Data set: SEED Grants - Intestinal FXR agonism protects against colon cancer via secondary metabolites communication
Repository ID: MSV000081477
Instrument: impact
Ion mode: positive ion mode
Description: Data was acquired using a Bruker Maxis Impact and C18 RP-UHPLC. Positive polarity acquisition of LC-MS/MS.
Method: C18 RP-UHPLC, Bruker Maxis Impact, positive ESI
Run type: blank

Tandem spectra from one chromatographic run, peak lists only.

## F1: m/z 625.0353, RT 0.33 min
peak 477.9869 57
peak 540.0060 135
peak 622.0286 999
peak 623.0311 301

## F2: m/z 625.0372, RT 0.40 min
peak 477.9898 48
peak 540.0058 110
peak 541.0071 43
peak 558.0142 58
peak 622.0283 999
peak 623.0312 340

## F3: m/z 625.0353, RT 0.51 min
peak 475.9964 41
peak 477.9892 64
peak 540.0060 129
peak 558.0148 57
peak 622.0289 999
peak 623.0307 337

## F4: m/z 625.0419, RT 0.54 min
peak 393.9692 43
peak 477.9930 52
peak 540.0050 133
peak 558.0183 47
peak 622.0286 999
peak 623.0319 297

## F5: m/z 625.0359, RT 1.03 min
peak 393.9683 42
peak 477.9903 50
peak 540.0053 128
peak 558.0159 55
peak 622.0284 999
peak 623.0311 359

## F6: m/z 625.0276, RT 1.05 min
peak 477.9886 47
peak 540.0066 123
peak 622.0283 999
peak 623.0322 326

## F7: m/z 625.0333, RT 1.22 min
peak 477.9897 53
peak 540.0069 146
peak 558.0155 53
peak 622.0285 999
peak 623.0325 313

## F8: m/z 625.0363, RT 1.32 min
peak 477.9889 54
peak 540.0062 130
peak 558.0187 44
peak 622.0287 999
peak 623.0315 345

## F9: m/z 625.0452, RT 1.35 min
peak 393.9702 41
peak 477.9860 61
peak 540.0051 143
peak 541.0078 40
peak 622.0286 999
peak 623.0315 335

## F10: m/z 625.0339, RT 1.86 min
peak 477.9862 52
peak 540.0060 142
peak 558.0139 45
peak 622.0285 999
peak 623.0307 344

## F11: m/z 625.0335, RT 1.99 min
peak 455.9878 41
peak 477.9905 56
peak 540.0068 153
peak 541.0109 41
peak 558.0185 55
peak 622.0292 999
peak 623.0330 321

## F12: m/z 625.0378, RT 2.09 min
peak 393.9730 44
peak 477.9894 45
peak 540.0068 130
peak 541.0076 43
peak 622.0290 999
peak 623.0322 344

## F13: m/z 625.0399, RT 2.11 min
peak 475.9945 42
peak 477.9882 43
peak 540.0076 117
peak 541.0125 47
peak 558.0168 48
peak 622.0284 999
peak 623.0321 333

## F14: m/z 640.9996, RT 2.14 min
peak 156.9988 417
peak 244.9757 394
peak 284.9430 516
peak 365.0397 385
peak 422.9449 422
peak 435.9556 497
peak 448.8498 399
peak 489.8924 399
peak 559.0362 450
peak 582.0174 380
peak 602.0195 999

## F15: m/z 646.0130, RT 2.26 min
peak 177.0557 66
peak 335.0924 48
peak 348.1454 54
peak 362.8771 48
peak 365.8366 48
peak 423.8707 64
peak 428.8986 50
peak 440.2990 102
peak 464.8967 49
peak 472.7805 50
peak 518.8737 49
peak 552.0430 69
peak 644.0099 999
peak 646.0181 72

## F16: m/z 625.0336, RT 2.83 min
peak 477.9891 54
peak 540.0062 123
peak 622.0284 999
peak 623.0316 307

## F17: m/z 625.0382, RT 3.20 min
peak 477.9887 57
peak 540.0056 130
peak 558.0196 48
peak 622.0288 999
peak 623.0319 354

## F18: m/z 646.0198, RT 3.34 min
peak 175.0359 74
peak 288.9587 58
peak 294.0301 65
peak 318.9885 73
peak 384.9350 63
peak 422.4145 81
peak 434.9431 58
peak 460.8700 59
peak 502.1203 54
peak 541.2632 56
peak 572.7552 59
peak 577.9926 71
peak 644.0158 999

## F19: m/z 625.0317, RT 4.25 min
peak 477.9896 52
peak 540.0044 143
peak 558.0168 48
peak 622.0286 999
peak 623.0331 304

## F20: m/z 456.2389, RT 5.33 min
peak 83.0146 71
peak 124.0889 55
peak 163.0858 55
peak 181.0332 53
peak 182.0984 147
peak 183.1009 999
peak 184.1047 233
peak 194.8877 47
peak 209.1130 46
peak 233.0544 49
peak 300.1552 45
peak 307.0489 50
peak 330.9775 71
peak 408.9708 50

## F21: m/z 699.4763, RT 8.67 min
peak 99.0802 70
peak 175.0334 66
peak 176.0638 86
peak 206.1406 72
peak 214.0051 60
peak 291.2105 77
peak 389.2562 62
peak 430.7630 60
peak 447.2840 67
peak 505.3413 88
peak 563.3644 72
peak 619.4138 78
peak 621.3870 70
peak 699.4754 999

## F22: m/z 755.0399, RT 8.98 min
peak 117.0914 566
peak 190.0562 363
peak 219.8742 353
peak 256.1574 372
peak 291.2076 426
peak 331.2078 388
peak 389.2479 700
peak 447.2980 878
peak 506.3570 404
peak 563.3795 999
peak 601.2189 331
peak 678.4413 468
peak 679.4582 535
peak 680.4579 337

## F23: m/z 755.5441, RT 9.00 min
peak 117.0902 786
peak 157.1225 354
peak 273.1827 504
peak 314.1971 319
peak 389.2517 999
peak 445.2910 328
peak 447.2902 872
peak 448.2970 284
peak 505.3383 804
peak 563.3702 298
peak 564.3915 321
peak 621.4309 312
peak 680.4631 399
peak 737.5026 335

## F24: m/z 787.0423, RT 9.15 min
peak 117.0928 60
peak 157.1220 64
peak 175.1355 61
peak 313.1982 47
peak 331.2220 58
peak 389.2543 68
peak 429.2903 52
peak 447.2939 122
peak 563.3755 145
peak 564.3892 48
peak 621.4035 58
peak 622.4228 49
peak 737.4910 51
peak 787.0449 999

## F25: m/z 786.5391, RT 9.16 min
peak 175.1376 51
peak 184.0753 40
peak 186.1304 52
peak 284.8116 46
peak 331.2061 116
peak 389.2487 147
peak 447.2947 123
peak 448.2977 48
peak 505.3410 115
peak 506.3455 71
peak 564.3782 55
peak 621.4170 138
peak 679.4614 69
peak 786.5419 999

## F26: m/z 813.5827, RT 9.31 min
peak 117.0929 314
peak 175.1309 382
peak 313.1971 295
peak 331.2023 342
peak 445.2816 263
peak 447.2962 999
peak 448.2960 314
peak 503.3251 327
peak 563.3823 579
peak 621.4177 839
peak 679.4662 391
peak 680.4589 329
peak 737.5212 478
peak 795.5427 435

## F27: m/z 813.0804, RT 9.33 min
peak 157.1213 327
peak 175.1324 868
peak 184.0726 663
peak 233.1767 383
peak 389.2446 454
peak 390.2587 484
peak 447.2929 850
peak 505.3394 949
peak 563.3790 999
peak 621.4218 926
peak 622.4251 655
peak 679.4593 740
peak 680.4692 467
peak 737.5070 904

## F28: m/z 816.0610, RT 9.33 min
peak 175.1378 69
peak 233.1763 80
peak 284.8230 64
peak 313.1967 58
peak 447.2923 161
peak 505.3276 134
peak 506.3399 78
peak 563.3761 96
peak 621.4211 133
peak 622.4225 70
peak 679.4587 97
peak 795.5598 73
peak 814.5436 64
peak 816.0626 999

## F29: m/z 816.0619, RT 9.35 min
peak 117.0907 87
peak 331.2142 83
peak 389.2438 138
peak 447.2968 93
peak 505.3406 184
peak 506.3633 59
peak 564.3739 119
peak 619.4222 90
peak 621.4235 158
peak 679.4636 81
peak 680.4623 82
peak 737.4991 137
peak 814.5580 72
peak 816.0665 999

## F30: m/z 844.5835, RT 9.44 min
peak 244.1685 79
peak 284.8147 131
peak 305.1490 64
peak 313.1960 80
peak 389.2514 198
peak 447.2938 166
peak 448.7410 70
peak 503.3091 67
peak 505.3492 109
peak 563.3762 167
peak 621.4307 146
peak 622.4280 106
peak 738.5099 91
peak 844.5821 999

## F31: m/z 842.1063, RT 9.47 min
peak 175.1340 454
peak 233.1754 634
peak 387.2348 338
peak 389.2503 411
peak 447.2979 695
peak 503.3165 481
peak 505.3336 999
peak 563.3759 776
peak 621.4238 695
peak 679.4584 916
peak 737.5105 620
peak 738.5101 522
peak 795.5394 605
peak 796.5486 508

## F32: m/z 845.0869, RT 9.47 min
peak 117.0924 73
peak 157.1272 53
peak 175.1324 79
peak 284.8167 88
peak 389.2527 112
peak 447.2990 221
peak 505.3360 90
peak 563.3827 108
peak 621.4208 119
peak 679.4637 178
peak 680.4767 76
peak 737.5051 98
peak 795.5381 106
peak 845.0859 999

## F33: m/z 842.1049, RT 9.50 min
peak 117.0918 825
peak 175.1333 967
peak 331.2065 491
peak 389.2520 999
peak 447.2943 998
peak 448.2907 406
peak 505.3376 782
peak 563.3783 587
peak 621.4232 527
peak 679.4651 557
peak 680.4573 437
peak 737.5062 629
peak 738.4988 547
peak 795.5633 396

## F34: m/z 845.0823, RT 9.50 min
peak 117.0915 76
peak 177.1296 41
peak 314.2032 43
peak 389.2489 78
peak 447.2912 188
peak 505.3360 153
peak 561.3614 79
peak 563.3727 95
peak 564.3828 58
peak 621.4214 193
peak 737.4886 101
peak 795.5355 90
peak 843.5620 155
peak 845.0873 999

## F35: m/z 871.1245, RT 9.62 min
peak 117.0917 732
peak 157.1242 281
peak 175.1321 532
peak 233.1742 309
peak 251.1858 301
peak 389.2516 634
peak 447.2925 846
peak 505.3326 999
peak 563.3821 570
peak 621.4171 504
peak 679.4656 491
peak 680.4736 324
peak 737.5022 611
peak 795.5375 329

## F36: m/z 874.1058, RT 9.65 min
peak 115.0785 71
peak 117.0936 78
peak 175.1319 94
peak 233.1716 97
peak 389.2514 87
peak 447.2957 131
peak 505.3353 135
peak 563.3802 170
peak 621.4185 130
peak 679.4681 84
peak 737.5062 146
peak 795.5443 128
peak 853.5935 81
peak 874.1063 999

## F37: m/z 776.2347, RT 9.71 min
peak 223.0619 443
peak 225.0450 203
peak 281.0493 112
peak 285.0107 319
peak 299.0648 447
peak 300.0646 150
peak 301.0630 119
peak 355.0707 999
peak 356.0688 177
peak 357.0706 223
peak 359.0276 400
peak 371.0999 180
peak 373.0838 267
peak 429.0910 146

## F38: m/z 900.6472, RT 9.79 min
peak 117.0909 386
peak 175.1332 322
peak 233.1769 365
peak 447.2916 511
peak 505.3329 999
peak 561.3666 336
peak 563.3801 517
peak 564.3764 310
peak 621.4213 851
peak 622.4301 383
peak 679.4655 725
peak 737.5066 734
peak 795.5377 500
peak 853.5898 370

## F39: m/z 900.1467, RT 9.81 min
peak 117.0977 289
peak 175.1344 842
peak 233.1759 607
peak 389.2513 735
peak 447.2947 683
peak 448.2952 365
peak 505.3359 662
peak 563.3756 490
peak 564.3837 460
peak 621.4160 999
peak 679.4719 989
peak 737.5039 735
peak 795.5483 469
peak 853.5934 430

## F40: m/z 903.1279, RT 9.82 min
peak 157.1223 69
peak 233.1761 74
peak 389.2611 72
peak 447.2967 129
peak 448.2999 126
peak 505.3369 156
peak 563.3870 138
peak 621.4183 90
peak 679.4681 138
peak 680.4751 68
peak 737.5044 138
peak 795.5480 96
peak 796.5524 149
peak 903.1291 999

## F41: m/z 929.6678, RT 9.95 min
peak 117.0916 619
peak 157.1212 525
peak 175.1296 504
peak 233.1723 855
peak 389.2565 642
peak 447.2936 865
peak 505.3377 472
peak 563.3838 935
peak 679.4544 999
peak 737.5093 614
peak 738.5142 419
peak 795.5473 574
peak 853.5990 627
peak 911.6339 601

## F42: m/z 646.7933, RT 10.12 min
peak 117.0937 407
peak 157.1191 356
peak 233.1764 429
peak 313.1995 712
peak 331.2095 807
peak 389.2531 913
peak 438.2892 432
peak 447.2942 804
peak 467.3109 334
peak 467.8123 341
peak 505.3374 999
peak 563.3771 892
peak 564.3866 751
peak 621.4166 779

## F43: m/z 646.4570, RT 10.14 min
peak 117.0877 325
peak 313.1993 300
peak 331.2052 503
peak 342.2149 270
peak 380.7569 278
peak 389.2564 497
peak 438.2837 249
peak 447.3006 999
peak 505.3394 662
peak 516.3481 230
peak 554.3671 321
peak 563.3785 469
peak 583.4048 282
peak 621.4169 647

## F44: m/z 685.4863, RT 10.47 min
peak 175.1313 393
peak 190.9023 404
peak 371.2456 398
peak 389.2520 806
peak 409.2663 663
peak 438.2869 495
peak 438.7932 485
peak 447.2961 999
peak 467.3058 635
peak 505.3383 965
peak 525.3506 609
peak 563.3775 685
peak 621.4213 726
peak 679.4579 737

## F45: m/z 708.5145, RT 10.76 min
peak 439.2049 127
peak 495.2674 988
peak 496.2708 391
peak 551.3306 999
peak 552.3324 354
peak 553.3369 77
peak 607.3926 899
peak 608.3986 357
peak 609.4044 77
peak 663.4565 513
peak 664.4587 299
peak 665.4612 83
peak 706.1464 95
peak 706.4838 98

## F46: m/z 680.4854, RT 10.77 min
peak 175.0367 84
peak 307.1256 64
peak 363.1813 61
peak 439.2058 214
peak 440.2007 73
peak 495.2658 999
peak 496.2702 125
peak 551.3294 824
peak 552.3315 207
peak 607.3912 535
peak 608.3971 238
peak 609.3956 64
peak 663.4609 262
peak 664.4529 224

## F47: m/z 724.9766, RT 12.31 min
peak 582.0063 69
peak 602.0201 106
peak 637.9468 46
peak 663.9433 54
peak 681.9561 127
peak 683.9526 218
peak 685.9486 109
peak 701.9624 999
peak 702.9601 161
peak 703.9593 477
peak 704.9705 46
peak 711.9542 180
peak 713.9530 74

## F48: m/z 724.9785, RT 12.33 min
peak 582.0216 114
peak 602.0184 100
peak 681.9507 81
peak 683.9509 230
peak 685.9525 64
peak 701.9595 999
peak 702.9610 191
peak 703.9571 477
peak 704.9579 54
peak 711.9564 164
peak 713.9531 69
peak 724.9771 71
